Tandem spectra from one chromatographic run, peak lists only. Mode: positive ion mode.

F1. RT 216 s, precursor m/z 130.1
mass/charge;relative abundance
74.0;999
85.2;319
118.3;192
116.4;110
46.2;87
56.8;66
113.0;45
94.7;31

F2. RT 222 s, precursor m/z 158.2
mass/charge;relative abundance
107.0;999
124.7;993
140.9;790
102.0;195
139.0;179
140.1;168
130.0;142
84.1;98
106.3;86
116.1;74
96.5;70
86.6;67
154.1;59
94.9;53
101.3;49
147.2;48
123.8;43
46.0;41
133.1;35
112.0;35
111.0;33

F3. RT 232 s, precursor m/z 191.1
mass/charge;relative abundance
162.7;999
172.1;826
173.0;507
149.9;464
167.7;398
144.0;329
185.8;279
145.0;217
167.0;211
179.1;179
180.2;166
146.1;137
147.1;106
187.2;102
95.0;89
114.7;70
74.5;68
136.1;65
188.0;60
183.7;54
131.7;51
159.4;50

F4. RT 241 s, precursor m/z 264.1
mass/charge;relative abundance
152.1;999
246.9;473
264.1;232
137.0;53
219.0;42
191.7;37
234.9;31

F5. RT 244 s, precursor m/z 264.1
mass/charge;relative abundance
152.1;999
246.9;475
264.0;329
246.2;69
234.8;49
190.8;38
151.0;31
252.3;30

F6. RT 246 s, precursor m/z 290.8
mass/charge;relative abundance
151.0;999
261.7;144
133.0;106
279.5;86
245.2;60
275.7;58
89.0;48
228.8;47
266.7;45
187.2;43
84.8;42
243.4;42
272.4;33
140.8;32
132.1;30

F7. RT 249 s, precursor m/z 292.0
mass/charge;relative abundance
150.9;999
132.9;281
151.8;146
229.0;70
265.0;50
89.0;45
272.6;41
105.7;38
262.9;38
247.0;32

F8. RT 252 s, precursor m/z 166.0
mass/charge;relative abundance
148.8;999
151.2;645
147.9;317
120.1;200
123.0;178
165.7;144
147.0;143
145.6;136
130.9;126
133.1;112
122.0;72
127.7;63
137.8;61
160.5;60
154.4;58
137.1;58
121.0;54
68.9;49
106.0;47
163.0;46
134.4;44
153.0;38

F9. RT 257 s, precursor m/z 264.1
mass/charge;relative abundance
152.1;999
246.9;786
264.0;177
246.1;109
137.4;47
151.2;40
236.5;39

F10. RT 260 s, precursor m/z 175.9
mass/charge;relative abundance
87.0;999
147.9;948
172.0;758
165.3;757
129.9;739
146.8;738
158.0;594
175.7;549
165.9;400
156.9;299
130.8;261
116.2;240
163.9;212
163.0;187
151.7;185
172.9;180
158.7;173
171.4;146
166.9;142
134.0;129
153.1;110
154.4;105

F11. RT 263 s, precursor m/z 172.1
mass/charge;relative abundance
154.9;999
172.1;178
143.6;171
125.8;171
89.0;151
154.0;101
168.5;67
72.3;50
153.1;47
161.4;46
166.5;33
136.1;32
128.9;31

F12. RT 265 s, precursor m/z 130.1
mass/charge;relative abundance
74.0;999
56.9;324
51.2;243
41.3;199
70.6;138
94.0;63
111.2;49
101.1;45

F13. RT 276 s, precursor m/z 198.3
mass/charge;relative abundance
174.6;999
186.1;383
125.8;299
102.1;228
187.8;218
192.5;205
180.8;195
128.1;189
157.0;184
180.1;159
143.8;126
162.7;125
169.0;123
144.8;109
181.9;101
97.0;100
83.0;94
143.2;79
74.1;67
115.8;66
129.1;66
141.0;64

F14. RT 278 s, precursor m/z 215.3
mass/charge;relative abundance
157.8;999
158.9;204
196.1;168
197.0;150
143.4;130
140.9;101
191.8;95
198.1;79
160.0;73
186.9;69
190.8;67
204.5;55
181.9;49
168.9;45
113.1;45
178.7;43
170.1;42
172.1;41
199.4;40
156.0;39
145.2;37
142.5;37

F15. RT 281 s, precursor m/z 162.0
mass/charge;relative abundance
158.2;999
144.0;869
159.1;222
150.4;143
124.8;138
107.0;136
149.5;133
116.0;122
142.8;121
162.0;111
157.0;85
134.1;81
132.7;46
151.9;44
125.9;38
115.1;36
117.2;35
124.2;33
139.7;32

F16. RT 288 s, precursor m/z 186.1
mass/charge;relative abundance
116.0;999
168.9;175
99.0;115
168.0;44
151.0;41
71.0;41
157.9;39

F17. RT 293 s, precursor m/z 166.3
mass/charge;relative abundance
148.7;999
151.2;436
123.0;373
125.9;320
143.6;309
147.9;185
162.8;154
157.7;123
137.1;111
147.0;108
130.8;106
98.2;97
165.9;90
154.8;84
161.7;79
106.1;69
120.2;65
154.2;65
112.4;64
122.1;63
155.9;60
142.4;56

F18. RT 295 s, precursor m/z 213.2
mass/charge;relative abundance
143.0;999
195.1;601
157.8;423
96.9;289
111.0;235
158.8;138
177.2;129
71.0;117
172.1;113
140.9;101
193.9;94
167.0;88
177.8;83
176.5;73
184.1;60
85.0;54
149.2;53
183.1;53
97.7;53
195.9;48
130.9;43
142.2;37

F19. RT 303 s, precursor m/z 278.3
mass/charge;relative abundance
166.1;999
278.1;290
151.1;47
167.0;41

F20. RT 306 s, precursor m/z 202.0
mass/charge;relative abundance
183.8;999
128.9;569
182.3;475
184.8;401
132.0;309
130.7;294
174.2;286
146.7;249
114.0;247
201.9;232
145.5;228
166.0;227
155.4;217
195.8;203
178.8;198
112.8;181
156.2;174
99.3;159
159.1;157
177.9;155
104.1;153
89.2;150

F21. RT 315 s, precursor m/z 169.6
mass/charge;relative abundance
145.8;999
151.1;738
165.9;463
150.0;352
152.0;320
163.6;313
108.8;301
156.7;277
100.1;230
125.9;222
167.0;217
123.9;216
156.0;215
99.0;187
123.0;173
157.7;163
133.1;144
70.1;144
142.8;134
141.7;131
127.8;121
160.0;120

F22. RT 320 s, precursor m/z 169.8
mass/charge;relative abundance
123.9;999
145.8;984
152.0;971
151.0;674
169.9;437
157.9;420
142.0;420
100.0;383
153.0;340
165.8;261
166.9;259
99.0;254
70.9;230
144.9;190
163.7;186
109.3;173
156.8;169
141.0;168
132.8;163
127.1;149
125.9;143
146.7;133

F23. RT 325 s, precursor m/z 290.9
mass/charge;relative abundance
150.9;999
132.8;207
235.4;131
279.3;131
150.3;112
217.9;106
261.8;102
273.3;96
106.7;88
266.5;85
88.9;81
281.9;63
228.8;61
247.4;51
280.6;49
204.9;42
95.2;38
131.0;37
275.5;34
263.0;33
276.6;31

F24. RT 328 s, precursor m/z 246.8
mass/charge;relative abundance
106.9;999
192.7;424
218.2;225
228.8;221
140.7;210
201.5;160
187.1;153
233.8;144
133.2;138
106.3;136
218.8;135
236.5;127
204.7;121
200.4;105
235.1;99
142.9;98
182.5;93
88.3;93
222.9;86
209.8;80
220.6;71
212.8;68

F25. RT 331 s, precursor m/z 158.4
mass/charge;relative abundance
141.0;999
106.8;984
124.8;911
98.8;623
87.9;590
140.2;565
139.6;464
113.8;277
116.0;268
158.7;232
129.8;195
146.2;192
102.1;158
147.7;153
123.6;143
85.9;141
97.1;136
86.9;113
141.9;109
129.0;103
71.8;91
71.1;69

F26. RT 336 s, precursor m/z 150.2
mass/charge;relative abundance
105.2;999
131.9;556
137.9;438
146.9;437
106.0;342
122.9;220
110.3;203
134.3;181
149.9;170
121.9;142
138.7;115
107.2;104
79.2;98
73.1;47

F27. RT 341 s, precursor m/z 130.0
mass/charge;relative abundance
74.0;999
127.6;174
57.0;135
119.6;68
85.1;64
55.3;44
85.8;42
40.9;39
112.8;36
111.7;34

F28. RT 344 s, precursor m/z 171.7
mass/charge;relative abundance
154.9;999
143.6;163
125.8;162
88.9;140
154.0;63
171.7;51
152.4;41
142.9;37
72.2;32

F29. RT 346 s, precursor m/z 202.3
mass/charge;relative abundance
184.0;999
185.1;908
174.4;679
188.9;624
131.9;594
178.9;586
198.2;520
147.6;493
161.1;447
167.1;350
178.2;291
191.9;288
159.4;276
116.0;250
186.3;243
196.7;235
182.9;220
156.2;213
140.9;212
157.1;202
149.0;179
130.2;146

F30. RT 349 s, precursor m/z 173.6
mass/charge;relative abundance
156.0;999
150.7;913
173.8;566
154.9;455
156.9;183
162.7;178
103.2;139
144.7;138
158.3;131
126.7;125
127.9;123
132.1;102
145.7;85
163.6;76
91.2;63
161.1;61
128.9;57
135.6;49
130.0;47
137.7;46
119.7;45
143.4;39

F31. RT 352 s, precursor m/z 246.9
mass/charge;relative abundance
106.9;999
228.9;212
140.6;193
234.8;190
218.3;186
84.8;152
106.2;119
228.1;112
139.5;111
184.9;102
247.0;88
116.2;88
88.6;81
83.0;76
176.9;74
191.7;66
242.7;54
210.5;53
224.7;52
236.2;50
240.3;46
190.7;45

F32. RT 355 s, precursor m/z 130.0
mass/charge;relative abundance
74.0;999
57.1;198
53.4;125
111.2;44
59.4;39
89.0;37
124.2;37
88.0;35

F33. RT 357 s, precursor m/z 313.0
mass/charge;relative abundance
266.9;999
313.1;768
239.0;672
293.8;265
284.8;230
204.6;221
295.0;203
283.9;145
307.0;110
267.9;105
289.6;90
292.5;89
301.8;88
291.5;84
249.1;64
299.5;62
104.0;56
256.6;53
238.2;51
261.8;49
286.0;43
182.4;43

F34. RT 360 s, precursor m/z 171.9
mass/charge;relative abundance
154.8;999
143.7;138
89.0;126
125.9;115
154.0;81
166.8;50
153.0;46
142.9;41

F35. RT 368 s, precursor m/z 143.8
mass/charge;relative abundance
125.9;999
125.0;795
119.7;559
107.0;450
98.0;424
102.2;415
79.1;407
126.7;360
143.7;347
88.0;294
54.6;260
115.9;252
100.0;251
118.2;248
142.1;217
84.8;217
115.0;215
58.0;206
96.8;195
56.0;192
84.1;180
74.1;147

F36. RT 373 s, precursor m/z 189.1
mass/charge;relative abundance
134.8;999
152.7;761
185.0;186
170.8;183
175.7;157
157.9;124
184.0;105
135.9;88
189.0;81
176.7;63
106.7;50
147.9;48
169.7;44
115.9;38
146.8;35
182.3;33
171.8;31
165.8;30

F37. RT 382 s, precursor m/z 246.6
mass/charge;relative abundance
106.7;999
218.8;962
236.6;776
182.8;769
240.7;706
163.5;634
227.8;619
228.9;599
191.7;466
192.9;410
140.6;399
217.8;351
222.7;330
105.8;282
85.9;237
201.0;185
244.4;154
143.9;147
233.8;146
98.9;126
204.9;124
212.6;119

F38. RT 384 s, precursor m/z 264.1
mass/charge;relative abundance
152.1;999
264.1;266
247.0;257
151.4;76
136.9;70
219.2;64
246.0;34

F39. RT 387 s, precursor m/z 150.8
mass/charge;relative abundance
127.7;999
132.9;274
88.9;263
150.8;227
145.6;224
110.0;171
139.1;84
106.1;64
134.1;47
148.0;38

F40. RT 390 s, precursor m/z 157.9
mass/charge;relative abundance
124.7;999
106.9;951
141.0;706
140.2;529
129.9;273
114.2;194
147.7;183
84.2;154
98.9;150
154.2;138
128.9;134
85.0;114
86.4;109
102.1;91
145.2;90
106.2;84
157.9;83
142.0;82
138.8;76
154.8;74
87.1;73
123.2;67

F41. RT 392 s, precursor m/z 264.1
mass/charge;relative abundance
152.1;999
247.0;290
264.0;289
137.0;93
177.1;48
246.2;42
216.9;34
151.2;33

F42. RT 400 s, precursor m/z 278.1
mass/charge;relative abundance
166.0;999
278.1;410
151.0;55
165.2;31

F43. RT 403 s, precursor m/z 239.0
mass/charge;relative abundance
132.9;999
176.9;255
88.9;225
193.0;125
151.0;123
195.0;107
210.8;99
127.7;73
184.6;70
174.5;69
192.2;66
234.4;65
132.2;64
232.0;63
212.5;62
202.1;59
233.7;57
221.1;47
137.0;41
208.8;39
220.3;34

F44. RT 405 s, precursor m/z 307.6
mass/charge;relative abundance
289.9;999
291.0;543
279.9;483
289.2;376
260.9;300
301.8;216
269.8;195
283.7;191
305.0;174
306.0;162
245.0;162
302.6;139
162.9;130
191.9;119
278.8;113
298.0;101
274.9;99
239.2;92
229.6;85
211.4;84
253.7;81
232.9;78

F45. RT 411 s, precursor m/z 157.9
mass/charge;relative abundance
140.8;999
106.9;799
124.8;724
130.0;180
86.0;116
96.7;106
129.0;99
147.7;76
139.9;66
154.2;65
139.2;51
84.1;49
124.2;48
127.1;48
87.1;47
147.0;41
98.9;39
121.0;39
113.9;39
116.0;36
112.9;35
145.2;35

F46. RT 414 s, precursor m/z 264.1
mass/charge;relative abundance
152.1;999
246.9;307
264.1;178
151.4;128
137.2;73
190.5;51
245.1;39
227.8;34

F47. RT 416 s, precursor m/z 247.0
mass/charge;relative abundance
106.9;999
140.9;215
89.0;205
106.2;165
211.1;151
200.7;145
183.9;131
218.7;122
228.8;117
217.2;95
235.9;84
223.2;80
230.3;73
241.3;60
95.1;52
197.2;51
227.7;46
236.6;44
192.0;42
98.6;34

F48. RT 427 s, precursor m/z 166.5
mass/charge;relative abundance
143.6;999
125.8;917
166.7;278
148.7;193
151.3;151
161.0;128
152.2;52
130.9;49
161.7;41

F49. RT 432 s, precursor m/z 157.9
mass/charge;relative abundance
106.9;999
124.9;518
140.8;314
124.2;238
129.9;117
139.7;112
147.8;97
102.1;93
146.7;61
87.0;55
106.0;43
100.5;42
158.1;40
145.2;40
114.0;38
138.8;37
148.4;37
74.7;36

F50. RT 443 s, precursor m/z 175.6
mass/charge;relative abundance
157.0;999
163.0;734
165.7;410
147.8;370
172.7;299
86.9;291
172.0;287
157.9;254
171.0;236
130.1;193
158.8;170
163.8;169
133.9;136
152.7;123
115.9;117
147.1;116
131.0;114
133.2;111
119.4;95
169.8;82
135.8;78
134.9;77

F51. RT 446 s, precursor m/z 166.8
mass/charge;relative abundance
125.7;999
143.5;939
166.7;209
142.2;89
151.2;82
148.9;79
163.7;62
161.5;30

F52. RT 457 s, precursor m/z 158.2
mass/charge;relative abundance
124.8;999
106.9;898
130.0;442
140.8;380
158.5;292
147.8;232
146.6;141
139.7;96
145.3;77
102.1;72
119.8;60
96.6;50
117.4;44
86.9;42
125.7;39
71.2;32
154.8;32
99.3;32

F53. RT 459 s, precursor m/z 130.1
mass/charge;relative abundance
74.0;999
112.9;169
56.9;152
41.0;119
88.9;91
110.1;86
117.5;82
73.3;75
102.8;54
126.6;51
119.9;40

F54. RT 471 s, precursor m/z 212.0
mass/charge;relative abundance
193.0;999
194.0;927
187.6;773
183.3;579
152.9;501
150.8;465
199.7;429
212.1;395
199.1;393
152.0;326
154.6;303
169.0;280
208.4;277
195.1;274
85.9;229
169.8;201
184.2;192
203.9;167
196.3;158
135.1;146
133.1;140
202.8;131

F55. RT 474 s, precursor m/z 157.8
mass/charge;relative abundance
106.8;999
124.7;802
140.8;519
129.8;245
147.6;164
154.0;103
139.1;95
146.9;90
100.4;89
139.9;73
155.2;69
95.1;66
144.2;63
124.1;50
115.7;36
84.1;31
122.9;30

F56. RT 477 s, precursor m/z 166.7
mass/charge;relative abundance
143.6;999
125.8;996
166.7;225
151.1;120
148.9;97
161.4;72
142.7;65
125.2;36
155.4;35

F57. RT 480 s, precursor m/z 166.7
mass/charge;relative abundance
125.8;999
143.6;675
166.5;196
161.5;83
142.8;79
125.2;75
148.9;70
150.9;56

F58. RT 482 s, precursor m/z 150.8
mass/charge;relative abundance
127.9;999
127.2;341
150.7;216
89.0;174
145.5;168
132.9;165
109.3;103
123.4;94
144.0;86
110.0;76
138.7;61
107.1;55
105.9;54
132.0;39
99.7;37
148.7;33

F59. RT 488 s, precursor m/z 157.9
mass/charge;relative abundance
106.9;999
124.8;823
129.9;236
147.7;218
141.0;108
140.2;103
96.8;59
154.1;52
155.1;45
106.0;45

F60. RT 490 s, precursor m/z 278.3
mass/charge;relative abundance
166.1;999
278.2;452
151.3;56
167.1;32
